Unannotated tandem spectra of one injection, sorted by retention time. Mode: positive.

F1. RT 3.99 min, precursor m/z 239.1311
105.0339 [309]
117.0926 [39]
163.0761 [999]
164.0785 [142]
199.1754 [31]
239.1277 [82]

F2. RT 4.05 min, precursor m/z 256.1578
105.0337 [234]
117.0915 [115]
118.0960 [55]
123.0465 [103]
145.1202 [34]
163.0761 [999]
164.0794 [139]
197.0096 [35]
215.2009 [39]
239.1286 [96]

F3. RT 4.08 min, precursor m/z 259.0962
143.0416 [192]
160.9842 [240]
164.0840 [240]
173.1525 [192]
178.9904 [250]
184.0475 [211]
201.0540 [192]
212.1985 [279]
257.2526 [298]
259.0942 [999]

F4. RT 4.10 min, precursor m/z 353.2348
109.0647 [111]
157.1031 [132]
165.0942 [173]
175.1203 [250]
194.1126 [153]
254.0946 [146]
289.1156 [139]
293.1728 [153]
332.0713 [167]
351.1137 [104]
351.1731 [229]
351.2136 [999]

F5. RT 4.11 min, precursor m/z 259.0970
125.0960 [791]
156.0830 [791]
160.9843 [832]
201.1895 [791]
205.1312 [791]
207.1350 [999]
247.0921 [791]
257.2463 [916]

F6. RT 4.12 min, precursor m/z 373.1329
107.0138 [50]
117.0619 [52]
121.0664 [45]
123.0476 [64]
127.1120 [45]
144.0946 [57]
149.0567 [50]
153.0177 [93]
154.0258 [57]
163.0772 [52]
179.0012 [45]
181.0145 [45]
187.1217 [48]
201.0485 [45]
207.1035 [45]
215.0843 [48]
229.0457 [48]
240.0767 [55]
242.0584 [76]
270.0012 [60]
275.2073 [62]
284.0604 [62]
285.0397 [110]
298.0457 [55]
299.0544 [98]
300.0596 [52]
315.0866 [217]
327.0486 [79]
328.0573 [126]
328.1125 [62]
335.2235 [50]
343.0758 [91]
351.8712 [55]
353.2599 [48]
357.3447 [50]
373.1287 [999]

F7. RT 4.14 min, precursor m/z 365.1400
123.0851 [62]
167.0670 [75]
180.1094 [75]
189.0712 [62]
195.0777 [72]
234.1589 [69]
287.1212 [65]
307.2436 [72]
331.1842 [65]
361.2147 [82]
363.2607 [62]
365.1378 [999]

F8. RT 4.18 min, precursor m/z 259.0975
92.9651 [185]
113.0654 [169]
117.0898 [193]
139.0701 [161]
149.1329 [169]
164.0815 [177]
181.9820 [153]
186.1818 [210]
188.1428 [185]
191.1408 [161]
201.1835 [153]
205.0842 [169]
216.1264 [161]
220.1610 [193]
241.0695 [185]
257.1524 [185]
257.2098 [177]
257.2516 [588]
259.0952 [999]

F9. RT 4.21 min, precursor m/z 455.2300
121.1211 [69]
177.0515 [69]
201.0542 [76]
209.1573 [69]
211.0915 [69]
229.0879 [80]
245.1381 [69]
268.1196 [69]
272.1683 [87]
274.0871 [80]
279.0366 [83]
312.6691 [98]
313.2107 [80]
341.1245 [69]
383.1593 [65]
400.1997 [76]
401.1668 [112]
401.3141 [72]
408.6518 [69]
410.2208 [87]
412.2366 [76]
413.1139 [87]
415.3021 [72]
418.1959 [72]
423.2668 [54]
437.2694 [83]
439.1714 [69]
452.2715 [58]
453.2495 [62]
453.2821 [69]
455.2247 [999]

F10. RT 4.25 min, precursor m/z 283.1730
97.0637 [60]
103.0752 [69]
105.0322 [57]
106.9912 [60]
107.0497 [999]
107.0900 [66]
109.0555 [60]
132.0889 [57]
133.0657 [160]
147.0811 [51]
149.1257 [57]
150.1350 [60]
151.1110 [66]
163.1484 [66]
167.1416 [57]
173.0900 [60]
175.1520 [78]
178.9933 [57]
187.1734 [57]
189.1289 [244]
190.1294 [72]
203.0636 [57]
211.0766 [60]
215.0990 [75]
215.2011 [69]
223.0973 [60]
225.1182 [63]
225.1838 [60]
225.2286 [66]
235.1093 [84]
251.1434 [57]
257.2451 [57]
261.0055 [60]
265.1622 [66]
267.1537 [69]
268.0578 [69]

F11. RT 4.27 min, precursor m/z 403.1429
155.0467 [62]
165.0172 [69]
165.0523 [66]
166.0614 [66]
212.0570 [62]
218.0865 [72]
227.1245 [105]
241.1161 [62]
255.0712 [125]
255.1640 [62]
267.0640 [53]
275.2636 [62]
277.0709 [69]
282.0538 [66]
285.0659 [85]
286.0344 [66]
286.0647 [69]
287.0542 [122]
296.9913 [62]
298.0413 [56]
299.0594 [62]
302.0728 [69]
306.1820 [89]
314.0348 [66]
315.0480 [79]
316.1048 [69]
326.2428 [69]
330.0645 [59]
339.0495 [62]
341.0659 [85]
343.0451 [105]
345.1684 [72]
358.1502 [79]
367.2577 [82]
389.1136 [62]
403.1391 [999]

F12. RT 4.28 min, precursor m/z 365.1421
122.1100 [612]
167.0672 [644]
199.9677 [838]
201.1164 [644]
202.0987 [870]
203.0835 [677]
243.0934 [774]
251.1246 [612]
251.1729 [612]
281.2096 [838]
317.1393 [677]
327.2282 [580]
330.6783 [677]
333.1413 [741]
341.1797 [612]
363.1675 [999]
363.2060 [612]

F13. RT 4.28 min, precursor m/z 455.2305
125.1050 [48]
227.1245 [45]
229.0971 [48]
232.9226 [55]
247.0862 [40]
257.2516 [50]
266.9913 [48]
269.1006 [70]
279.1372 [53]
337.1522 [48]
339.1227 [48]
381.1776 [53]
383.1606 [73]
401.1830 [50]
412.2570 [48]
452.2671 [58]
453.2017 [38]
453.2356 [43]
455.2248 [999]

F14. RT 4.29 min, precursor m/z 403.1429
121.0327 [24]
163.0367 [24]
166.0580 [24]
189.0878 [24]
195.0371 [29]
197.0687 [23]
211.0709 [36]
215.0699 [29]
223.0380 [26]
225.0556 [23]
228.0751 [23]
229.0545 [23]
233.0410 [27]
240.0307 [28]
242.1359 [26]
245.1419 [40]
258.0493 [38]
267.0587 [37]
271.1264 [25]
273.0843 [48]
284.0714 [32]
285.0779 [26]
301.0726 [63]
312.0432 [24]
326.0730 [25]
327.0832 [107]
329.0568 [28]
330.0695 [42]
343.0438 [67]
357.0570 [30]
358.0631 [50]
371.0774 [41]
373.0908 [38]
385.1548 [24]
388.1068 [35]
403.1392 [999]

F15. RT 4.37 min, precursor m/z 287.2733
99.0422 [57]
103.0772 [46]
109.1074 [49]
131.9861 [40]
135.1177 [46]
149.1329 [34]
155.1102 [89]
202.1948 [53]
206.0407 [40]
226.2161 [999]
227.2195 [245]
228.2183 [44]
229.0820 [42]
235.0910 [42]
248.1404 [49]
250.1833 [40]
264.0755 [46]
270.2410 [184]
271.2458 [57]
285.2787 [42]

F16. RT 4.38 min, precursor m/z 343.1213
80.0523 [36]
92.0474 [38]
93.0707 [36]
105.0324 [83]
106.0351 [36]
107.0488 [43]
108.0178 [34]
121.0030 [41]
121.0665 [34]
125.0205 [110]
134.1074 [41]
135.0022 [38]
139.1125 [38]
152.0093 [34]
153.0177 [113]
161.0966 [36]
163.0759 [283]
164.0829 [86]
181.0128 [47]
198.0632 [40]
200.0481 [43]
244.0702 [43]
252.0296 [38]
259.1011 [49]
270.0536 [52]
278.1235 [36]
285.0761 [95]
293.2105 [41]
297.0838 [38]
307.1847 [56]
313.0695 [131]
314.0706 [63]
328.0947 [70]
341.1920 [43]
341.3266 [43]
343.1189 [999]

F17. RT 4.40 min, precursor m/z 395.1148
107.0859 [74]
109.9835 [65]
126.9866 [71]
130.0881 [61]
153.0553 [78]
169.0827 [71]
171.1130 [65]
229.0940 [61]
234.1227 [61]
265.8133 [65]
275.1580 [61]
295.1884 [68]
311.1524 [61]
343.1840 [65]
354.0677 [61]
357.2016 [45]
379.8395 [61]
380.0881 [45]
393.2261 [94]
395.1097 [999]

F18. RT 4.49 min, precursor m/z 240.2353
95.0866 [90]
105.0342 [232]
131.9757 [71]
137.1311 [83]
154.9922 [83]
163.0741 [161]
164.0741 [157]
182.0305 [75]
193.1279 [75]
198.0661 [87]
201.1897 [87]
205.1969 [75]
207.1180 [94]
238.1646 [75]
240.2336 [999]

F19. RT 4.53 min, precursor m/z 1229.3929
395.0757 [63]
396.0754 [33]
410.0974 [149]
411.0953 [48]
412.1022 [32]
425.1212 [999]
426.1226 [240]
827.2515 [360]
828.2578 [177]
829.2597 [76]

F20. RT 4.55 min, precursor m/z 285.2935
95.8765 [14]
106.0871 [20]
153.1266 [21]
172.1157 [14]
191.1245 [16]
231.0602 [14]
240.0737 [13]
240.2320 [415]
241.2355 [73]
269.0744 [13]
281.1895 [15]
283.0295 [14]
285.2896 [999]

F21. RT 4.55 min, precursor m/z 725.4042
99.0442 [35]
192.1387 [34]
209.1544 [41]
240.2370 [34]
262.2145 [125]
263.2213 [41]
308.1995 [37]
308.2399 [53]
311.1979 [39]
322.2136 [46]
323.2153 [39]
323.2674 [999]
324.2679 [143]
325.2724 [48]
326.1062 [39]
326.2786 [49]
328.1955 [35]
343.2939 [35]
365.2846 [76]
382.0824 [35]
399.2521 [30]
410.2169 [39]
425.1293 [42]
427.1268 [37]
485.0763 [37]
504.2751 [35]
554.3612 [34]
561.1742 [34]
573.2530 [37]
593.3473 [49]
722.7418 [37]

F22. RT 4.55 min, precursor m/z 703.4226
95.0889 [42]
119.0840 [33]
121.0665 [44]
137.0589 [37]
167.2137 [42]
177.1124 [38]
183.1695 [35]
215.0232 [33]
239.9167 [33]
240.2322 [999]
240.2802 [40]
241.1324 [31]
241.2357 [265]
242.2370 [47]
298.2054 [35]
301.2858 [807]
302.2884 [131]
303.1955 [33]
303.2944 [42]
314.2003 [37]
329.2011 [40]
333.9872 [42]
336.2583 [40]
365.2787 [52]
443.0925 [45]
531.9364 [37]
533.9099 [37]
535.3074 [35]
667.3864 [35]
681.5594 [33]
685.1429 [31]

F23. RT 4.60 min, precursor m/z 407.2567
129.0426 [68]
135.0853 [79]
139.0497 [72]
148.0546 [93]
149.0602 [75]
163.0722 [86]
166.0690 [86]
183.0334 [101]
184.0340 [79]
201.0458 [68]
212.0222 [79]
213.0294 [140]
214.0302 [68]
215.0611 [75]
241.0740 [169]
244.2286 [68]
259.0563 [86]
260.0590 [68]
265.0780 [90]
271.9224 [72]
275.2041 [86]
300.0543 [79]
317.0634 [61]
327.0906 [72]
331.0841 [108]
344.0478 [86]
360.0717 [104]
362.6826 [68]
371.8687 [72]
374.0917 [108]
375.0956 [72]
389.1255 [50]
404.1414 [729]
405.1453 [999]
405.2594 [97]
407.2574 [334]

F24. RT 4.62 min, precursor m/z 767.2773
175.1050 [83]
177.1151 [106]
296.9775 [75]
297.2003 [83]
309.1915 [90]
320.9175 [79]
360.2144 [79]
363.1485 [79]
365.1333 [999]
365.2260 [79]
365.2751 [71]
366.1031 [102]
366.1407 [145]
368.1439 [153]
385.2914 [98]
395.0685 [51]
396.0853 [63]
397.0917 [75]
425.1208 [602]
426.1231 [122]
427.0775 [118]
427.1227 [142]
439.1340 [75]
449.2363 [102]
475.0487 [83]
607.0092 [83]
722.1380 [87]

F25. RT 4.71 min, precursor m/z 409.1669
124.0996 [48]
154.0826 [57]
208.9532 [45]
209.1918 [74]
213.0569 [50]
245.0557 [45]
301.2515 [45]
321.1169 [45]
323.2152 [48]
333.1919 [45]
351.1735 [36]
356.2670 [45]
359.2471 [36]
402.1869 [45]
407.2436 [114]
409.1611 [999]

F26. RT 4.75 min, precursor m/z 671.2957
146.0896 [30]
161.0955 [30]
200.0408 [33]
209.1200 [29]
226.0320 [36]
253.0976 [32]
306.3734 [27]
323.0224 [30]
355.0711 [27]
366.8939 [27]
370.1838 [29]
435.0607 [32]
521.8875 [32]
529.0105 [32]
548.2601 [27]
612.5867 [32]
668.3281 [27]
669.2162 [29]
669.2639 [44]
671.2858 [999]

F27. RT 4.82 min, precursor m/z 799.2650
111.0808 [93]
123.0873 [76]
149.0941 [83]
203.1032 [69]
287.3268 [66]
288.2890 [104]
356.1131 [69]
365.1356 [999]
365.2375 [55]
366.1398 [308]
367.1114 [59]
367.1488 [66]
367.3050 [83]
368.1137 [52]
369.1630 [83]
369.2358 [52]
389.2114 [69]
403.1523 [93]
425.0831 [107]
440.0875 [76]
441.1317 [69]
455.1300 [636]
456.1330 [142]
469.2425 [69]
497.0816 [66]
512.0958 [80]
595.3246 [76]
603.9661 [66]
606.0102 [66]
678.4330 [73]
748.0972 [69]

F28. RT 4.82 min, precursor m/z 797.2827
288.2931 [69]
295.1884 [85]
331.8832 [72]
364.1001 [65]
365.1357 [999]
365.3303 [79]
366.1416 [275]
367.1298 [46]
367.2116 [65]
368.2012 [69]
417.1965 [82]
425.0881 [118]
440.1053 [75]
455.1312 [373]
456.1281 [49]
457.1320 [46]
515.1870 [75]
518.2149 [65]
652.3686 [65]
662.8538 [65]
706.4104 [65]
724.5925 [62]
755.7135 [75]
795.4144 [69]

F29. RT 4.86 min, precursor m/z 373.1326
121.0610 [41]
125.0604 [43]
133.0273 [58]
135.0467 [45]
185.1009 [49]
197.0581 [51]
198.0692 [45]
199.0266 [43]
213.0480 [43]
215.0308 [66]
226.0625 [76]
229.0471 [72]
234.1771 [54]
237.0488 [45]
240.2324 [45]
252.0482 [45]
257.0407 [64]
268.0712 [43]
271.0940 [47]
272.0700 [70]
282.0834 [45]
293.1693 [54]
296.0653 [78]
297.0813 [54]
299.0561 [54]
300.0616 [124]
311.0878 [47]
311.2035 [47]
323.9606 [45]
327.0795 [47]
343.0812 [113]
354.1421 [45]
355.0818 [43]
357.0852 [45]
371.1802 [45]
373.1272 [999]

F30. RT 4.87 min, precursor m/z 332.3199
95.0857 [56]
146.1182 [62]
149.0600 [193]
174.9913 [56]
198.1329 [65]
215.1746 [56]
223.0584 [56]
233.1954 [68]
260.2189 [68]
270.2785 [95]
329.1430 [68]
330.2007 [45]
332.3169 [999]

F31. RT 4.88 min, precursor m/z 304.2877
89.0789 [29]
113.0594 [52]
122.0827 [28]
149.1354 [28]
153.0921 [29]
171.1181 [28]
174.1325 [28]
181.0793 [29]
201.0091 [30]
201.1242 [33]
204.2410 [25]
235.9666 [25]
240.1291 [26]
240.2369 [38]
241.2333 [33]
241.2796 [25]
251.2063 [26]
256.2193 [34]
256.2646 [106]
257.2705 [21]
268.2640 [118]
269.2683 [25]
285.2782 [54]
286.2749 [140]
287.2822 [24]
302.1942 [25]
304.2847 [999]

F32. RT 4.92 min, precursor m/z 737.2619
128.0616 [72]
165.0712 [57]
177.0885 [63]
228.0960 [57]
261.1114 [57]
353.6823 [72]
361.1658 [54]
361.2791 [60]
365.0641 [149]
365.1371 [999]
365.1845 [69]
366.0634 [46]
366.1400 [232]
367.1468 [54]
380.0912 [83]
393.1988 [77]
395.1077 [664]
396.1175 [218]
396.1927 [43]
397.1184 [97]
413.1251 [66]
422.0427 [54]
456.9721 [57]
508.0994 [57]
523.3187 [63]
529.3257 [63]
613.2999 [57]
619.3115 [57]
726.7719 [54]
735.4213 [54]
735.4866 [46]

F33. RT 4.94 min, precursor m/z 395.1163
107.0508 [54]
119.0851 [54]
151.1134 [54]
162.0658 [52]
166.1278 [52]
173.1396 [49]
175.1151 [60]
189.1232 [52]
246.1493 [57]
267.1167 [109]
274.1825 [62]
298.2701 [91]
299.2724 [39]
323.1856 [52]
330.8118 [52]
339.1231 [70]
339.2579 [52]
354.1461 [62]
365.0603 [34]
367.0705 [34]
369.1331 [39]
373.2385 [49]
380.0369 [60]
380.0862 [166]
381.0569 [60]
381.0898 [49]
381.1889 [60]
390.1179 [57]
395.1105 [999]

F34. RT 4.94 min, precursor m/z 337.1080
125.0649 [98]
164.1478 [86]
199.0745 [78]
213.1882 [62]
245.0463 [78]
251.1307 [78]
295.2292 [74]
296.2036 [101]
335.2179 [55]
337.1039 [999]

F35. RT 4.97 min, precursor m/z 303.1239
128.1159 [96]
163.0772 [109]
207.1121 [92]
215.1397 [84]
240.2303 [184]
241.2332 [88]
243.1329 [88]
245.1272 [105]
257.1620 [88]
267.1939 [79]
271.2407 [96]
272.9526 [79]
285.2814 [79]
301.1734 [54]
301.2789 [138]
303.1200 [999]

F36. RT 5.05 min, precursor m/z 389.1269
105.0037 [92]
105.0322 [92]
156.0806 [113]
183.0214 [80]
183.0456 [84]
190.0621 [92]
201.0429 [80]
204.0676 [80]
205.0849 [101]
213.8992 [80]
226.0617 [109]
229.1210 [80]
231.0782 [88]
252.0422 [80]
254.0566 [84]
264.1270 [101]
269.0383 [97]
270.0515 [76]
275.0885 [97]
285.0733 [126]
287.0437 [92]
288.0214 [88]
288.0557 [80]
289.0692 [160]
296.2480 [88]
301.0338 [84]
313.0714 [164]
316.0706 [80]
317.2027 [84]
331.0799 [80]
332.0836 [176]
341.0692 [80]
358.1004 [80]
387.1976 [118]
387.2427 [139]
389.1216 [999]

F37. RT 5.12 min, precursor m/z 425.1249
120.1015 [90]
131.0923 [71]
195.1807 [90]
207.1381 [128]
217.0425 [75]
223.1865 [79]
263.1621 [71]
368.0563 [75]
393.0847 [71]
396.0766 [83]
410.0937 [334]
411.1059 [71]
414.1646 [71]
422.3408 [244]
423.2066 [64]
423.2463 [83]
423.3451 [233]
425.1188 [999]

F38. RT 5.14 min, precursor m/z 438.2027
97.0970 [730]
135.0784 [884]
178.0954 [922]
225.0257 [807]
241.1161 [768]
267.1635 [999]
338.3759 [653]
351.7297 [807]
418.2623 [615]
423.3304 [730]

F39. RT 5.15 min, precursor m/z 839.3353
135.0829 [33]
169.1029 [36]
209.0998 [36]
211.1055 [48]
241.1963 [40]
245.1315 [42]
299.3085 [42]
303.1254 [48]
304.1280 [38]
315.2020 [50]
317.1852 [38]
391.7259 [38]
393.2985 [36]
409.2591 [36]
409.3033 [48]
420.4963 [36]
421.1284 [40]
423.2010 [38]
425.1966 [33]
426.1863 [46]
428.3027 [38]
437.1945 [999]
438.1992 [188]
439.1173 [40]
439.2030 [79]
464.0760 [48]
499.1776 [33]
501.5822 [40]
516.8082 [36]
532.9824 [52]
541.2646 [31]
588.3552 [44]
701.0465 [46]

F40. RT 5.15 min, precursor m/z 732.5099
253.2791 [42]
270.2793 [56]
282.2816 [134]
300.2924 [43]
316.3209 [440]
317.3241 [162]
318.3009 [999]
319.3054 [281]
329.3205 [33]
412.2367 [49]
437.1949 [57]
438.1999 [37]
732.5026 [52]

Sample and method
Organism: Homo sapiens
Instrument: maXis
Material: skin swab
Title: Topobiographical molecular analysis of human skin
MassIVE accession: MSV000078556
